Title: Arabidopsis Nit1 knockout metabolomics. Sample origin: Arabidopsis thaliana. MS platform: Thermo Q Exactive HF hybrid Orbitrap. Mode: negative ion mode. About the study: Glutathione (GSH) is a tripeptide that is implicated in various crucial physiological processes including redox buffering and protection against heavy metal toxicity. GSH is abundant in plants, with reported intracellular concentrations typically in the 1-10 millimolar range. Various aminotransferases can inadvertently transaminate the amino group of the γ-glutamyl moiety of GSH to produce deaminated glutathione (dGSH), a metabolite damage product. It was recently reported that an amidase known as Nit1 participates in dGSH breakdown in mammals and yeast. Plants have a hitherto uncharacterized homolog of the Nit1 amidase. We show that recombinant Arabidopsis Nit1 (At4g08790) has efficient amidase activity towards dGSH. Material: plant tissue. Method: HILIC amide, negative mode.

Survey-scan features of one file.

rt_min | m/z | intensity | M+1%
6.64 | 147.029 | 7.2e5 | -
6.64 | 176.074 | 6.2e5 | -
6.64 | 535.146 | 6.1e5 | 33
6.64 | 245.007 | 5.7e5 | -
6.64 | 83.013 | 5.5e5 | -
6.64 | 96.921 | 4.8e5 | -
6.64 | 170.832 | 4.2e5 | -
6.64 | 84.768 | 4.1e5 | -
6.64 | 231.064 | 3.3e5 | -
6.64 | 208.037 | 2.8e5 | -
6.64 | 427.089 | 2.8e5 | -
6.64 | 127.039 | 2.4e5 | -
6.64 | 165.040 | 2.4e5 | -
6.64 | 215.020 | 2.3e5 | -
6.64 | 84.769 | 2.2e5 | -
6.64 | 229.054 | 2.2e5 | -
6.64 | 116.003 | 2.2e5 | -
6.64 | 171.029 | 2.1e5 | -
6.65 | 72.992 | 2.9e6 | -
6.65 | 233.030 | 2.0e6 | 7
6.65 | 343.067 | 1.7e6 | 18
6.65 | 89.023 | 1.6e6 | -
6.65 | 117.018 | 1.5e6 | -
6.65 | 153.868 | 1.5e6 | -
6.65 | 175.024 | 1.5e6 | -
6.65 | 221.030 | 1.2e6 | -
6.65 | 214.996 | 9.2e5 | -
6.65 | 155.865 | 9.2e5 | -
6.65 | 145.013 | 7.2e5 | -
6.65 | 513.089 | 7.2e5 | -
6.65 | 236.005 | 6.8e5 | -
6.65 | 775.188 | 6.4e5 | -
6.65 | 115.002 | 6.3e5 | -
6.65 | 149.045 | 5.3e5 | -
6.65 | 134.864 | 4.4e5 | -
6.65 | 166.832 | 3.9e5 | -
6.65 | 183.029 | 3.7e5 | -
6.65 | 341.088 | 3.4e5 | -
6.65 | 197.066 | 3.2e5 | -
6.65 | 221.903 | 3.2e5 | -
6.65 | 109.028 | 3.1e5 | -
6.65 | 216.993 | 2.9e5 | -
6.65 | 679.153 | 2.8e5 | -
6.65 | 219.845 | 2.7e5 | -
6.65 | 144.029 | 2.4e5 | -
6.65 | 221.842 | 2.3e5 | -
6.65 | 169.833 | 2.3e5 | -
6.65 | 216.051 | 2.2e5 | -
6.65 | 355.067 | 2.2e5 | -
6.65 | 88.987 | 2.1e5 | -
6.66 | 201.802 | 1.9e6 | -
6.66 | 259.816 | 1.4e6 | -
6.66 | 531.100 | 8.1e5 | 30
6.66 | 193.815 | 7.9e5 | -
6.66 | 132.867 | 7.5e5 | -
6.66 | 419.110 | 6.9e5 | -
6.66 | 231.931 | 6.6e5 | -
6.66 | 119.946 | 5.5e5 | -
6.66 | 151.060 | 5.4e5 | -
6.66 | 317.124 | 5.2e5 | -
6.66 | 261.893 | 3.7e5 | -
6.66 | 315.885 | 3.0e5 | -
6.66 | 353.859 | 2.9e5 | -
6.66 | 258.819 | 2.8e5 | 25
6.66 | 256.822 | 2.6e5 | -
6.66 | 299.866 | 2.4e5 | -
6.66 | 351.861 | 2.4e5 | -
6.66 | 263.890 | 2.2e5 | -
6.66 | 501.912 | 2.1e5 | -
6.66 | 108.020 | 2.1e5 | -
6.66 | 321.038 | 1.5e6 | 15
6.66 | 205.839 | 1.1e6 | -
6.66 | 207.836 | 8.7e5 | -
6.66 | 179.840 | 4.7e5 | -
6.66 | 174.839 | 4.5e5 | -
6.66 | 181.837 | 3.9e5 | -
6.66 | 208.064 | 3.8e5 | 15
6.66 | 209.834 | 3.5e5 | -
6.67 | 343.020 | 3.5e5 | 9
6.68 | 625.142 | 7.0e5 | 28
6.68 | 71.265 | 4.2e5 | -
6.68 | 459.079 | 4.0e5 | 26
6.68 | 593.114 | 2.8e5 | -
6.68 | 71.266 | 2.4e5 | -
6.69 | 477.089 | 3.4e6 | 20
6.69 | 72.992 | 1.8e6 | -
6.69 | 187.860 | 6.7e5 | -
6.69 | 445.904 | 6.2e5 | 15
6.69 | 370.039 | 6.1e5 | 19
6.69 | 108.021 | 5.5e5 | -
6.69 | 189.857 | 4.4e5 | -
6.69 | 384.987 | 4.2e5 | -
6.69 | 129.038 | 3.0e5 | -
6.69 | 609.087 | 2.9e5 | -
6.69 | 152.010 | 2.8e5 | -
6.70 | 91.002 | 1.9e6 | -
6.70 | 386.014 | 8.1e5 | 14
6.70 | 358.995 | 5.9e5 | -
6.70 | 100.932 | 5.3e5 | -
6.70 | 146.965 | 4.9e5 | -
6.70 | 162.939 | 6.3e5 | -
6.70 | 135.920 | 5.2e5 | -
6.70 | 110.898 | 2.8e5 | -
6.70 | 112.984 | 2.6e5 | -
6.71 | 133.050 | 1.5e6 | 5
6.71 | 369.023 | 5.3e5 | 14
6.71 | 118.930 | 4.8e5 | -
6.72 | 219.014 | 7.7e5 | 8
6.72 | 145.949 | 5.5e5 | -
6.73 | 61.987 | 3.0e6 | -
6.73 | 101.023 | 3.9e5 | -
6.73 | 253.002 | 2.5e5 | -
6.73 | 463.049 | 2.2e5 | -
6.74 | 233.078 | 5.9e5 | 10
6.74 | 203.082 | 6.9e5 | 11
6.74 | 143.045 | 3.5e5 | -
6.74 | 287.044 | 3.0e5 | 16
6.76 | 248.033 | 1.6e6 | 11
6.77 | 739.211 | 5.0e5 | 42
6.77 | 378.204 | 4.2e5 | 29
6.80 | 128.933 | 8.1e5 | -
6.83 | 129.962 | 3.2e6 | -
6.83 | 128.952 | 9.1e5 | -
6.83 | 339.109 | 3.2e5 | 22
6.83 | 128.964 | 1.2e6 | -
6.83 | 128.950 | 3.5e5 | -
6.83 | 128.967 | 3.4e5 | -
6.84 | 802.651 | 2.9e5 | -
6.88 | 91.002 | 1.6e6 | -
6.88 | 632.729 | 1.4e6 | -
6.88 | 716.691 | 7.9e5 | 15
6.88 | 800.653 | 4.0e5 | -
6.88 | 384.840 | 4.0e5 | -
6.88 | 74.220 | 2.6e5 | -
6.88 | 548.767 | 3.3e6 | 9
6.88 | 634.727 | 7.7e5 | 13
6.88 | 478.089 | 4.2e5 | 23
6.88 | 300.878 | 3.8e5 | -
6.88 | 468.801 | 3.3e5 | -
6.88 | 552.764 | 2.9e5 | -
6.89 | 130.086 | 3.0e5 | -
6.92 | 91.002 | 1.8e6 | -
6.92 | 505.136 | 3.2e5 | 23
6.92 | 160.061 | 2.4e5 | 7
6.92 | 129.018 | 2.1e5 | -
6.94 | 204.030 | 3.2e5 | 11
6.96 | 61.987 | 1.8e6 | -
6.96 | 220.047 | 1.2e6 | 8
6.97 | 89.023 | 2.1e5 | -
6.97 | 145.949 | 4.9e5 | -
6.99 | 112.984 | 3.8e5 | -
7.00 | 61.987 | 2.5e6 | -
7.00 | 99.008 | 4.9e5 | -
7.01 | 181.071 | 2.1e5 | 6
7.03 | 219.014 | 1.2e6 | 8
7.03 | 99.008 | 5.0e5 | -
7.03 | 89.023 | 4.5e5 | -
7.03 | 277.120 | 3.5e5 | 15
7.04 | 61.987 | 2.7e6 | -
7.05 | 119.034 | 1.1e6 | 4
7.05 | 89.023 | 5.8e5 | -
7.06 | 266.088 | 1.6e6 | 10
7.06 | 220.082 | 8.6e5 | 9
7.06 | 99.008 | 5.9e5 | -
7.06 | 351.178 | 3.5e5 | 15
7.06 | 71.013 | 2.5e5 | -
7.06 | 214.048 | 2.4e5 | 9
7.07 | 61.987 | 2.7e6 | -
7.07 | 130.086 | 1.0e6 | 7
7.08 | 119.034 | 1.1e6 | -
7.08 | 129.018 | 6.6e5 | -
7.08 | 166.036 | 2.8e5 | 5
7.09 | 129.975 | 2.9e5 | -
7.12 | 145.949 | 1.0e6 | -
7.12 | 129.018 | 7.6e5 | -
7.12 | 99.008 | 7.2e5 | -
7.12 | 330.120 | 6.2e5 | 14
7.12 | 280.909 | 2.1e5 | 5
7.13 | 189.040 | 4.8e5 | 7
7.13 | 129.975 | 4.4e5 | -
7.13 | 138.019 | 5.7e5 | -
7.13 | 341.109 | 2.5e5 | 13
7.16 | 138.019 | 1.3e6 | 6
7.16 | 238.971 | 3.9e5 | 6
7.16 | 94.029 | 2.7e5 | -
7.16 | 221.981 | 2.5e5 | 7
7.16 | 162.939 | 1.4e6 | -
7.16 | 89.023 | 5.9e5 | -
7.16 | 119.034 | 4.7e5 | -
7.16 | 340.126 | 3.0e5 | 13
7.16 | 222.997 | 2.7e5 | 6
7.16 | 324.073 | 2.6e5 | -
7.18 | 269.088 | 5.1e5 | 9
7.19 | 321.065 | 1.3e6 | 13
7.20 | 111.008 | 3.2e5 | 6
7.20 | 329.088 | 2.3e5 | 14
7.21 | 129.018 | 7.3e5 | -
7.22 | 133.050 | 2.7e6 | -
7.22 | 283.079 | 1.0e6 | -
7.22 | 464.073 | 8.5e5 | 16
7.22 | 307.067 | 2.1e5 | 12
7.23 | 75.007 | 4.4e5 | -
7.24 | 146.965 | 2.9e6 | -
7.25 | 161.045 | 4.2e5 | -
7.27 | 112.985 | 1.9e6 | -
7.27 | 71.013 | 6.1e5 | -
7.27 | 75.007 | 4.3e5 | -
7.28 | 259.049 | 1.5e6 | 7
7.28 | 155.009 | 1.1e6 | 6
7.28 | 78.985 | 7.4e5 | -
7.28 | 111.019 | 7.0e5 | 4
7.28 | 253.002 | 3.9e5 | -
7.28 | 271.013 | 2.6e5 | -
7.29 | 209.009 | 9.2e5 | 11
7.29 | 148.043 | 1.0e6 | -
7.30 | 160.061 | 2.0e6 | 7
7.30 | 328.107 | 1.0e6 | 12
7.30 | 101.023 | 8.4e5 | -
7.30 | 340.125 | 3.4e5 | 11
7.30 | 87.008 | 3.2e5 | -
7.31 | 100.932 | 6.0e5 | -
7.31 | 255.072 | 4.5e5 | -
7.32 | 128.958 | 1.5e6 | -
7.32 | 71.013 | 8.3e5 | -
7.33 | 299.085 | 3.7e5 | -
7.33 | 236.089 | 2.7e5 | -
7.34 | 385.115 | 5.4e5 | 18
7.36 | 71.013 | 1.4e6 | -
7.36 | 113.023 | 1.3e6 | -
7.36 | 85.028 | 2.9e5 | 5
7.37 | 131.034 | 3.9e5 | 6
7.38 | 112.985 | 2.1e6 | -
7.38 | 157.061 | 2.4e5 | -
7.39 | 225.061 | 1.5e6 | 7
7.39 | 71.013 | 1.5e6 | 4
7.39 | 128.958 | 1.5e6 | -
7.39 | 161.045 | 1.4e6 | 7
7.39 | 101.023 | 1.1e6 | 5
7.39 | 129.975 | 1.1e6 | -
7.39 | 119.034 | 1.1e6 | 4
7.39 | 99.008 | 8.7e5 | -
7.39 | 315.073 | 7.8e5 | 14
7.39 | 233.030 | 5.3e5 | 7
7.39 | 87.008 | 4.6e5 | -
7.39 | 158.045 | 3.9e5 | -
7.39 | 256.059 | 2.4e5 | -
7.39 | 102.956 | 2.2e5 | -
7.40 | 133.050 | 3.2e6 | 5
7.40 | 113.023 | 1.7e6 | 5
7.40 | 129.018 | 1.1e6 | -
7.40 | 143.034 | 8.8e5 | 8
7.40 | 208.986 | 6.2e5 | -
7.40 | 111.008 | 3.9e5 | -
7.40 | 207.029 | 3.1e5 | 13
7.40 | 119.946 | 2.6e5 | -
7.41 | 71.013 | 1.1e6 | -
7.42 | 87.008 | 3.3e5 | -
7.45 | 258.995 | 2.4e5 | -
7.45 | 128.958 | 1.1e6 | -
7.46 | 87.008 | 3.5e5 | -
7.47 | 129.018 | 9.9e5 | -
7.47 | 373.118 | 2.3e5 | 16
7.48 | 129.975 | 1.1e6 | -
7.48 | 313.114 | 8.2e5 | 13
7.48 | 193.053 | 5.5e5 | 7
7.48 | 111.008 | 3.4e5 | -
7.48 | 330.104 | 3.2e5 | 16
7.48 | 248.961 | 2.1e5 | -
7.49 | 71.013 | 1.0e6 | -
7.49 | 358.100 | 3.0e5 | -
7.50 | 299.078 | 4.7e5 | 15
7.53 | 100.932 | 7.6e5 | -
7.53 | 518.045 | 5.7e5 | 15
7.53 | 223.024 | 4.1e5 | -
7.53 | 534.019 | 3.0e5 | -
7.53 | 231.932 | 2.6e5 | -
7.53 | 535.037 | 2.5e5 | 17
7.53 | 144.922 | 2.2e5 | -
7.54 | 236.005 | 3.0e6 | 7
7.54 | 272.063 | 2.3e6 | 7
7.54 | 363.116 | 5.2e5 | -
7.54 | 245.043 | 4.0e5 | -
7.54 | 325.078 | 4.0e5 | 14
7.54 | 359.099 | 3.6e5 | -
7.54 | 346.126 | 2.1e5 | -
7.54 | 154.998 | 2.1e5 | -
7.55 | 175.060 | 7.0e5 | 8
7.55 | 260.003 | 5.8e5 | -
7.55 | 105.018 | 4.4e5 | -
7.56 | 367.052 | 2.2e5 | -
7.57 | 351.057 | 1.9e6 | -
7.57 | 174.981 | 1.9e6 | -
7.57 | 357.083 | 7.4e5 | -
7.57 | 172.025 | 7.3e5 | -
7.57 | 414.069 | 4.4e5 | -
7.57 | 309.047 | 2.9e5 | -
7.57 | 339.093 | 2.8e5 | -
7.57 | 321.047 | 2.5e5 | -
7.57 | 355.089 | 2.2e5 | -
7.57 | 320.063 | 6.2e5 | -
7.57 | 175.007 | 3.4e5 | -
7.57 | 175.043 | 3.1e5 | -
7.57 | 332.982 | 2.3e5 | -
7.57 | 341.073 | 2.1e5 | -
7.59 | 129.975 | 3.2e5 | -
7.59 | 237.025 | 3.1e5 | -
7.59 | 384.936 | 2.5e5 | -
7.59 | 391.123 | 2.2e5 | -
7.60 | 504.029 | 3.1e6 | 17
7.60 | 161.045 | 2.9e6 | 7
7.60 | 209.066 | 2.5e6 | -
7.60 | 99.008 | 2.4e6 | -
7.60 | 181.071 | 2.1e6 | -
7.60 | 343.125 | 2.1e6 | 13
7.60 | 219.014 | 2.0e6 | -
7.60 | 143.034 | 1.9e6 | -
7.60 | 174.016 | 1.6e6 | -
7.60 | 243.012 | 1.5e6 | -
7.60 | 297.119 | 1.3e6 | -
7.60 | 131.034 | 1.1e6 | -
7.60 | 203.019 | 9.9e5 | -
7.60 | 309.113 | 9.1e5 | -
7.60 | 248.961 | 8.6e5 | -
7.60 | 180.972 | 6.2e5 | -
7.60 | 326.110 | 5.3e5 | -
7.60 | 196.022 | 5.2e5 | -
7.60 | 572.017 | 4.9e5 | -
7.60 | 116.071 | 4.5e5 | -
7.60 | 316.948 | 4.4e5 | -
7.60 | 272.961 | 4.0e5 | -
7.60 | 190.035 | 3.9e5 | -
7.60 | 313.131 | 3.8e5 | -
7.60 | 490.013 | 3.6e5 | -
7.60 | 83.013 | 3.4e5 | -
7.60 | 73.028 | 3.0e5 | -
7.60 | 340.948 | 2.8e5 | -
7.60 | 177.040 | 2.5e5 | -
7.60 | 102.018 | 2.3e5 | -
7.60 | 95.013 | 2.2e5 | -
7.60 | 231.049 | 2.2e5 | -
7.60 | 91.002 | 1.8e6 | -
7.60 | 308.099 | 1.5e6 | 12
7.60 | 146.045 | 7.3e5 | -
7.60 | 174.388 | 4.5e5 | -
7.60 | 207.051 | 4.3e5 | -
7.60 | 250.979 | 4.0e5 | -
7.60 | 285.083 | 4.0e5 | -
7.60 | 109.010 | 3.9e5 | -
7.60 | 193.035 | 3.2e5 | -
7.61 | 182.990 | 3.2e6 | 6
7.61 | 357.083 | 1.9e6 | -
7.61 | 85.028 | 1.8e6 | -
7.61 | 133.066 | 1.7e6 | -
7.61 | 289.020 | 9.3e5 | -
7.61 | 216.051 | 6.8e5 | -
7.61 | 177.887 | 4.5e5 | -
7.61 | 175.663 | 4.3e5 | -
7.61 | 160.061 | 4.1e5 | -
7.61 | 249.062 | 2.9e5 | -
7.61 | 440.032 | 2.8e5 | -
7.61 | 361.569 | 2.4e5 | -
7.61 | 515.105 | 2.2e5 | -
7.62 | 223.028 | 3.4e5 | -
7.62 | 339.109 | 2.1e5 | -
7.62 | 206.082 | 2.1e5 | -
7.63 | 85.028 | 3.4e6 | -
7.63 | 111.008 | 2.5e6 | -
7.63 | 325.057 | 2.1e6 | 18
7.63 | 172.025 | 1.7e6 | -
7.63 | 188.056 | 1.7e6 | -
7.63 | 142.050 | 1.4e6 | -
7.63 | 189.076 | 1.2e6 | -
7.63 | 414.068 | 1.0e6 | 25
7.63 | 392.120 | 9.8e5 | -
7.63 | 499.168 | 8.8e5 | -
7.63 | 361.067 | 7.6e5 | -
7.63 | 209.045 | 7.2e5 | -
7.63 | 383.099 | 6.5e5 | -
7.63 | 339.094 | 5.3e5 | -
7.63 | 244.046 | 5.0e5 | -
7.63 | 216.088 | 4.6e5 | -
7.63 | 424.021 | 4.5e5 | -
7.63 | 501.090 | 4.4e5 | -
7.63 | 723.143 | 3.7e5 | -
7.63 | 130.086 | 3.6e5 | -
7.63 | 358.087 | 2.9e5 | -
7.63 | 86.000 | 2.5e5 | -
7.63 | 227.020 | 2.5e5 | -
7.63 | 323.041 | 2.4e5 | -
7.63 | 291.036 | 2.2e5 | -
7.63 | 100.039 | 2.2e5 | -
7.64 | 295.067 | 1.7e6 | -
7.64 | 158.082 | 6.8e5 | -
7.65 | 252.996 | 9.3e5 | -
7.65 | 321.047 | 5.6e5 | -
7.65 | 114.055 | 4.0e5 | -
7.65 | 219.051 | 3.0e5 | -
7.65 | 320.984 | 2.4e5 | -
7.65 | 174.040 | 2.4e5 | -
7.65 | 271.007 | 2.2e5 | -
